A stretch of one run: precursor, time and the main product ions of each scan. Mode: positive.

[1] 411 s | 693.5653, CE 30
Tall [33-100%]: [693.5649]
Short [0-8%]: [77.0593, 595.4677, 77.0649]

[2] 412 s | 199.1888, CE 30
Tall [33-100%]: [199.1889]
Short [0-8%]: [74.0965]

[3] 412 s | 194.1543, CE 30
Tall [33-100%]: [194.1541]
Short [0-8%]: [104.0708, 135.0443, 129.0733, 98.0601]

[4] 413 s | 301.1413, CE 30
Tall [33-100%]: [301.1424]
Short [0-8%]: [106.0652]

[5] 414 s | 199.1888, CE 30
Tall [33-100%]: [199.1889]
Short [0-8%]: [74.0965, 100.0759]

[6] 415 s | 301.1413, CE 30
Tall [33-100%]: [301.1422]
Short [0-8%]: [217.9202]

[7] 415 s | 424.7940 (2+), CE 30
Tall [33-100%]: [184.0734]
Medium [8-33%]: [86.0965, 665.5153, 387.2895, 424.7936, 331.2628]
Short [0-8%]: [124.9999, 666.5216, 175.1480, 185.0767]

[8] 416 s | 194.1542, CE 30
Tall [33-100%]: [194.1540]
Short [0-8%]: [104.0707, 135.0443, 129.0731, 98.0601]

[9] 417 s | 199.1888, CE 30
Tall [33-100%]: [199.1888]
Short [0-8%]: [74.0965, 83.0857, 100.0755]

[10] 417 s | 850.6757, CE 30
Tall [33-100%]: [850.6757]
Medium [8-33%]: [184.0735]
Short [0-8%]: [185.0774, 571.2551, 214.2093, 86.0966, 572.2651, 670.6122, 832.6649]

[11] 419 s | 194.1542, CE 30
Tall [33-100%]: [194.1540]
Short [0-8%]: [104.0706, 135.0441, 129.0730, 98.0599]

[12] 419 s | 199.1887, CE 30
Tall [33-100%]: [199.1888]
Short [0-8%]: [74.0965]

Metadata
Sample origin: Arabidopsis thaliana
Instrument: Thermo Q Exactive HF hybrid Orbitrap
This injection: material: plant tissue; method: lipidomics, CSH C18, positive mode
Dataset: Arabidopsis Nit1 knockout metabolomics
Accession: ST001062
